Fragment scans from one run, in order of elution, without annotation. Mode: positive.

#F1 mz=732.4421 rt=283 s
729.334:999
467.355:674
730.334:579
732.449:488
693.396:436
449.363:270
89.054:262
468.363:262
177.106:218
97.096:210

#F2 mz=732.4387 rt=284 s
729.331:999
730.336:205
567.273:143
651.395:103
693.402:97
449.335:86
467.370:84
568.292:76
729.989:60
347.064:53

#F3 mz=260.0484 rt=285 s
224.063:999
225.040:798
226.042:612
225.062:496
260.049:442
223.065:408
195.036:372
186.028:353
227.042:269
158.024:147

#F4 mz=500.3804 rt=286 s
483.355:999
500.386:928
117.090:762
233.176:387
175.115:350
484.354:337
263.062:300
176.134:200
99.074:183
338.129:175

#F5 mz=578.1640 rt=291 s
578.166:999
371.063:328
386.084:229
299.031:163
395.092:159
357.061:99
401.105:88
204.032:70
349.055:68
387.083:64

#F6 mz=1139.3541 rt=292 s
395.112:999
767.232:261
396.115:183
768.236:100
365.065:57
397.117:32
769.237:28
380.087:27

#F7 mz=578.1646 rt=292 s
578.163:999
371.058:479
386.081:319
387.082:229
395.112:125
204.037:113
379.089:113
363.050:102
373.129:102
377.315:99

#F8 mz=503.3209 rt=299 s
503.320:999
487.346:24
330.405:24
409.065:24
369.392:20
107.086:20
328.115:20
371.028:20
429.278:20
432.945:20

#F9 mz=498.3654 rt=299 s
498.364:999
117.088:634
175.133:421
233.169:384
115.072:259
173.112:217
231.168:190
463.335:180
440.802:157
269.081:153

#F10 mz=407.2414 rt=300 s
407.240:999
405.228:425
405.199:214
316.026:143
300.975:139
141.043:109
352.053:99
272.135:92
187.091:88
189.008:85

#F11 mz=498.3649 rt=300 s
498.362:999
115.072:492
117.087:489
175.131:434
291.216:176
495.296:173
251.172:138
234.180:132
233.174:120
310.232:114

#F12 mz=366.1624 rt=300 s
357.162:999
177.003:163
179.129:142
255.094:138
145.048:134
289.111:130
219.055:125
251.043:125
358.165:125
357.234:117

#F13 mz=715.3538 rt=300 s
715.354:999
713.335:217
553.295:123
351.250:121
437.134:92
242.073:73
331.120:69
361.058:58
363.090:58
713.282:58

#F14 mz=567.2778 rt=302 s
567.277:999
345.210:56
536.294:54
175.154:51
335.161:49
423.098:49
229.053:47
147.052:45
311.092:45
142.044:44

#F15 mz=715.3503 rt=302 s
715.353:999
615.519:183
150.007:166
713.321:166
553.301:133
161.059:129
117.991:125
290.044:125
348.124:125
271.079:121

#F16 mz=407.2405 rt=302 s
407.238:999
101.058:164
159.088:155
352.385:139
145.025:134
215.931:113
278.974:113
133.084:109
290.866:109
297.063:109

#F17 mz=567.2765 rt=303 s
567.274:999
499.117:127
472.989:123
564.362:115
178.055:111
393.139:111
255.149:103
177.046:99
405.219:99
245.109:95

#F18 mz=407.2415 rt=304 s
407.242:999
165.054:124
281.819:95
278.973:72
381.181:70
245.017:67
293.122:67
207.097:59
405.691:59
405.095:57

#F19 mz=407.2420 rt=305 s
407.242:999
101.055:264
364.161:176
242.961:150
245.080:136
191.008:123
167.004:119
405.272:119
404.175:114
239.129:110

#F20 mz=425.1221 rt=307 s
425.124:999
410.101:221
263.044:173
265.170:104
351.093:104
99.038:90
369.226:90
341.140:86
346.037:80
271.028:76

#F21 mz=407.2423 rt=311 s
407.241:999
405.146:231
241.072:187
183.025:147
301.172:119
315.142:94
398.210:94
294.929:84
405.252:84
105.051:81

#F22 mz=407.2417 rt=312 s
407.242:999
405.157:164
241.067:87
333.005:87
405.122:87
240.054:73
375.103:70
137.089:60
270.972:60
316.977:60

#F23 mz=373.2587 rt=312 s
373.258:999
345.067:205
293.135:141
327.049:135
215.024:129
343.087:120
340.092:91
357.090:89
360.085:85
274.052:70

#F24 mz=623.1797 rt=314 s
623.178:999
401.072:889
409.084:163
320.039:148
386.049:92
339.065:88
593.642:72
410.070:68
424.108:68
372.053:62

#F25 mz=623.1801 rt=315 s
623.181:999
401.073:484
416.091:172
402.075:120
409.085:113
417.106:96
407.087:79
425.111:69
373.091:47
344.052:45

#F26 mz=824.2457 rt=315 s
425.123:999
395.076:241
426.127:140
410.099:83
623.178:48
396.078:42
401.073:38
411.101:29
623.678:27

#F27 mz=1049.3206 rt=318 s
365.100:999
366.104:202
707.209:163
708.212:61
335.054:38
350.074:27
367.105:20

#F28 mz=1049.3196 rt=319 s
365.101:999
707.210:224
366.105:175
708.224:51
350.079:49
367.113:36
335.046:22

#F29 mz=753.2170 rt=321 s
365.101:999
366.104:240
411.106:112
335.059:73
336.058:53
349.257:53
320.064:51
365.672:48
191.147:47
541.355:45

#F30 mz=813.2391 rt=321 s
425.124:999
426.125:248
395.070:130
411.113:130
407.251:84
427.126:70
723.396:66
261.276:60
365.101:59
412.107:53

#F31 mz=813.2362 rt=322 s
425.121:999
426.126:240
407.239:189
427.123:123
410.098:115
283.160:107
285.155:104
810.349:104
409.261:101
409.173:96

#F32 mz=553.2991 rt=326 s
553.297:999
551.278:983
380.171:124
551.221:118
481.086:112
513.058:112
349.253:109
459.214:109
111.070:102
230.078:102

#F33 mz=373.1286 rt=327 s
371.243:999
295.678:143
314.104:135
317.065:135
344.101:123
309.094:120
309.028:108
275.202:104
339.077:100
250.061:96

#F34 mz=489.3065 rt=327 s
489.308:999
292.940:98
102.059:95
215.086:93
413.201:84
158.992:76
295.153:76
368.992:76
355.150:65
450.521:65

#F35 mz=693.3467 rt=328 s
693.349:999
465.200:130
373.131:100
286.166:86
120.089:67
469.194:60
209.191:58
133.080:56
329.100:54
690.497:54

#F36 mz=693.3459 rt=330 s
693.344:999
469.200:114
465.206:91
389.130:67
373.144:64
318.112:58
543.250:46
208.103:45
303.160:45
425.080:45

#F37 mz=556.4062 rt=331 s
556.401:999
117.088:655
231.158:470
175.133:428
115.070:369
291.211:344
541.396:344
365.163:336
237.132:302
455.151:294

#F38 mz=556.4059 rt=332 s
556.404:999
175.133:624
117.087:497
233.184:288
115.083:218
115.065:214
308.691:196
553.285:153
541.300:140
544.795:131

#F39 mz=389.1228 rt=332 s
389.127:999
331.083:500
356.088:324
332.092:161
374.109:155
341.054:129
257.142:114
272.049:105
213.062:102
373.098:99

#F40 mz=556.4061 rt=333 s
556.407:999
117.086:562
233.174:491
291.212:448
115.075:328
539.370:240
175.128:235
259.246:197
366.664:191
89.055:175

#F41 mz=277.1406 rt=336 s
277.143:999
257.264:118
81.068:114
131.005:114
258.062:114
227.070:107
235.033:89
115.943:68
189.044:68
114.954:46

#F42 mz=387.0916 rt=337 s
331.081:999
343.087:365
374.092:331
371.226:263
299.093:257
359.120:251
227.053:240
315.085:228
330.083:205
343.054:205

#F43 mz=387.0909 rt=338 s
315.088:999
331.074:950
343.084:901
356.079:901
313.068:828
255.026:707
272.047:707
134.085:658
275.030:658
328.091:658

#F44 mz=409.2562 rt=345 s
409.258:999
395.223:95
407.191:95
337.113:92
88.074:88
391.227:88
109.095:85
221.116:85
225.131:74
395.021:74

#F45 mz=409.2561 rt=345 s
409.257:999
375.219:136
367.081:118
321.141:111
127.113:103
145.017:96
179.149:92
233.173:92
264.948:92
283.104:88

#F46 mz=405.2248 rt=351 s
405.228:999
403.141:260
373.102:143
385.194:111
251.036:101
389.188:98
210.117:91
282.181:91
350.004:88
177.049:85

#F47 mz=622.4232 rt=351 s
622.425:999
620.441:166
324.155:87
323.148:57
405.101:52
149.094:51
493.568:46
516.119:44
605.342:42
172.068:41

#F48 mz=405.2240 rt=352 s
405.227:999
403.140:107
354.974:104
211.024:87
335.006:87
247.968:84
269.102:84
375.099:81
365.179:78
241.080:75

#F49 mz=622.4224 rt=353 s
323.147:999
622.422:643
324.145:142
620.416:89
573.156:75
325.154:74
573.315:55
87.039:52
177.075:52
273.159:50

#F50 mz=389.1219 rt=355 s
389.126:999
356.093:180
331.087:177
297.072:76
374.099:74
376.095:74
347.097:67
246.126:58
229.106:56
269.092:56

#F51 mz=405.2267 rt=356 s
405.228:999
403.143:110
375.068:89
357.064:61
317.023:55
168.955:47
345.065:43
297.175:39
349.081:37
389.088:37

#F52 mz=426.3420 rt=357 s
330.076:999
329.061:666
175.131:292
301.064:289
117.086:248
409.317:222
286.040:174
426.348:152
330.134:141
165.074:137

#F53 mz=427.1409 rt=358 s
329.070:999
330.071:943
117.089:539
427.136:344
409.316:283
425.258:279
314.047:260
149.060:181
411.315:158
364.113:149

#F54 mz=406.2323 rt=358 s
347.074:999
375.070:778
332.054:509
357.062:500
406.237:434
390.094:422
376.075:294
348.080:171
165.049:123
329.066:118

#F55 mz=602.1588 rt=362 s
389.127:999
359.076:342
390.124:137
481.105:137
356.085:92
462.055:84
505.096:72
573.140:72
359.898:65
402.071:65

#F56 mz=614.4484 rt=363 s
614.447:999
117.089:405
175.135:394
579.406:242
509.126:226
173.116:210
176.126:205
233.172:200
503.949:179
468.685:174

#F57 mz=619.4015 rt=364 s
619.403:999
175.131:51
234.190:48
420.080:45
165.067:43
344.953:41
225.044:40
413.088:40
507.333:37
611.297:35

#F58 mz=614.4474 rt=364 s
614.446:999
233.173:758
115.074:575
117.088:400
271.159:325
561.167:316
243.167:275
394.756:275
336.265:216
81.027:208

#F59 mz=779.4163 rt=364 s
779.424:999
777.411:227
315.094:138
451.313:100
611.057:87
243.074:84
551.295:82
355.961:79
133.066:77
469.213:74

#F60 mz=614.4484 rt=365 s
614.449:999
175.137:302
176.133:160
355.065:160
173.127:139
189.134:139
117.089:134
400.067:134
412.847:134
431.407:134

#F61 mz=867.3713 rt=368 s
453.167:999
454.173:226
455.161:114
437.196:65
438.164:32
119.083:28
388.066:28
453.241:26
284.967:23
864.429:23

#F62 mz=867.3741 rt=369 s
453.169:999
454.177:674
437.192:201
439.196:132
453.328:124
461.794:124
267.114:120
693.250:120
525.382:112
687.225:112

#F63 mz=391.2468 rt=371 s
391.250:999
389.122:450
331.082:156
359.082:85
165.055:70
342.086:63
314.049:56
135.076:54
357.088:52
374.102:52

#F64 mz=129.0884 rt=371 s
129.089:999
111.078:511
97.063:156
96.083:87
112.072:72
81.059:58

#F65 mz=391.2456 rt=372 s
389.124:999
391.244:739
359.074:181
360.076:140
212.016:123
374.102:120
205.088:116
328.089:116
335.055:103
341.052:103

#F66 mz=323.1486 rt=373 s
323.149:999
119.079:118
246.977:114
98.095:104
260.067:98
121.067:87
321.155:77
97.098:74
261.181:74
255.093:67

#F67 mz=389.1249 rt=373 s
389.128:999
359.079:575
374.101:163
360.074:142
345.098:119
336.901:105
189.119:96
352.342:96
331.077:93
346.050:93

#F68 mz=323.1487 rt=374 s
323.146:999
147.112:68
186.922:68
121.097:65
123.114:63
177.114:63
272.147:63
309.210:63
321.186:60
153.072:48

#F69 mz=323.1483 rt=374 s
323.147:999
200.040:132
149.129:76
252.086:72
321.153:67
223.982:65
265.008:61
283.043:59
136.926:48
184.094:48

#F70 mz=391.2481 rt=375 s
391.250:999
389.124:623
356.091:208
331.084:158
374.096:118
359.080:102
126.096:75
287.116:71
245.045:69
314.059:58

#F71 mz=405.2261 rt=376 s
405.223:999
241.069:218
125.093:150
349.244:123
387.183:102
257.119:95
368.250:92
383.170:92
388.678:92
177.053:89

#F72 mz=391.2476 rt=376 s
391.247:999
389.123:306
359.076:77
374.097:62
331.095:61
356.093:43
137.093:31
362.060:31
371.681:29
325.039:27

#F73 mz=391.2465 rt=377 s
391.249:999
389.125:550
359.080:142
331.075:55
134.088:54
374.102:48
203.117:46
197.009:45
313.068:40
368.922:39

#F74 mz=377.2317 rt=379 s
377.230:999
296.042:197
319.122:149
121.101:144
375.103:139
301.047:135
317.170:130
135.057:125
340.161:120
173.110:115

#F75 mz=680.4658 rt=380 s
680.464:999
183.058:99
157.118:71
393.234:71
677.307:71
123.114:68
546.548:68
505.317:66
218.156:63
91.051:61

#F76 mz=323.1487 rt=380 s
323.149:999
284.944:146
262.952:129
269.056:116
113.060:108
137.984:103
246.990:103
165.129:99
149.007:86
221.088:86

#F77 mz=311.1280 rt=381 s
311.129:999
200.091:110
143.047:96
263.079:96
264.096:96
197.161:92
309.227:92
237.022:88
137.057:79
195.123:75

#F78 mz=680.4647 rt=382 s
680.469:999
415.158:201
589.242:124
303.129:114
500.234:114
291.137:97
600.038:97
272.929:93
351.025:93
677.391:93

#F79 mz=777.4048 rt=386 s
777.409:999
283.154:102
285.164:81
135.114:76
470.894:76
553.295:76
123.116:69
371.668:66
481.101:66
669.904:66

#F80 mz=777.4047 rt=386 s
777.404:999
774.815:106
775.452:78
437.372:76
549.273:68
699.393:68
358.170:66
773.446:66
632.869:59
765.348:59

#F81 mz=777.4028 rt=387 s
777.408:999
775.386:188
225.018:160
267.158:139
695.742:139
331.185:129
549.277:125
477.227:122
147.121:108
459.107:104

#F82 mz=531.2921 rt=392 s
531.298:999
511.037:44
515.378:37
410.125:36
528.422:35
303.153:34
426.868:34
289.229:32
343.211:32
417.513:32

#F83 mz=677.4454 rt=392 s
677.447:999
657.478:74
397.768:71
636.279:71
635.292:63
189.074:58
469.718:58
377.207:52
598.844:52
233.174:50

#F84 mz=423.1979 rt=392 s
423.200:999
421.261:119
417.171:105
378.139:102
381.039:99
151.003:96
375.146:89
179.013:86
331.228:79
404.169:79

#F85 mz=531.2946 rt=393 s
531.294:999
303.170:45
251.122:42
529.282:42
419.227:35
145.095:34
515.348:31
247.308:29
476.536:29
165.086:26

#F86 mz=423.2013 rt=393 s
423.204:999
169.098:154
264.894:145
308.119:145
288.936:140
333.682:140
281.162:131
375.215:126
421.207:126
223.032:121

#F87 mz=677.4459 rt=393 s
677.450:999
674.500:132
674.405:76
675.427:48
121.093:45
485.108:44
147.017:42
493.795:42
281.059:41
410.159:41

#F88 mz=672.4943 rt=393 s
672.489:999
669.424:799
233.175:241
670.424:210
234.159:156
283.187:156
175.144:152
437.065:138
304.954:134
544.121:129

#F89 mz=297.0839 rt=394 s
283.034:999
266.998:702
225.042:373
281.052:275
284.046:205
297.085:157
179.140:146
266.023:146
227.028:138
209.013:135

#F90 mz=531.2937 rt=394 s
531.294:999
515.354:137
251.121:106
303.161:86
117.970:66
247.138:60
199.122:59
517.356:57
207.140:55
351.093:51

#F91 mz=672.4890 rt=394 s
672.494:999
669.416:891
670.420:457
494.703:248
626.749:248
357.219:232
173.071:209
433.525:209
520.256:209
109.061:201

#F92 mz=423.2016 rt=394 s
423.202:999
275.187:165
421.205:156
286.119:133
262.127:124
107.084:110
323.993:105
388.948:101
390.658:101
387.216:92

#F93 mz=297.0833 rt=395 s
283.032:999
267.000:605
225.044:595
281.053:380
265.020:357
284.029:246
227.020:178
209.014:151
267.998:127
248.989:107

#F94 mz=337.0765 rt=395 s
337.076:999
227.048:55
243.000:44
226.043:38
228.046:35
197.138:30
317.072:29
299.071:28
89.056:27
197.048:25

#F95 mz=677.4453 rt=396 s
677.444:999
469.172:65
659.330:65
283.091:63
629.214:59
405.208:55
337.087:54
365.217:54
225.125:52
595.939:52

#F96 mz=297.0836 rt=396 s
266.996:999
283.031:850
225.045:727
285.017:473
268.002:307
281.048:272
207.033:232
226.044:223
290.198:184
265.019:171

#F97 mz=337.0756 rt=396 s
337.075:999
187.030:57
227.049:49
299.065:46
222.880:42
264.008:38
212.008:36
225.023:32
222.994:31
163.109:29

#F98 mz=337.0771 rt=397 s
337.080:999
151.045:110
230.946:101
239.170:89
273.230:83
211.130:78
335.063:75
167.063:72
226.073:66
307.011:66

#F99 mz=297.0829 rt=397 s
267.001:999
283.033:875
225.044:472
198.054:217
175.109:209
176.941:209
223.029:209
250.952:209
282.050:194
295.091:194

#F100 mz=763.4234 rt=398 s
763.424:999
521.183:216
761.257:130
211.074:124
535.296:119
469.198:113
650.400:100
173.137:97
384.118:95
625.226:92

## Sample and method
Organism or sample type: Citrus sinensis
MS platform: maXis 4G
Study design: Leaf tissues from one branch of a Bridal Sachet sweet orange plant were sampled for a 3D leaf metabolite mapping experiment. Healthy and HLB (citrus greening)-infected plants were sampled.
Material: leaf
Extract: ethanol (100%)
Data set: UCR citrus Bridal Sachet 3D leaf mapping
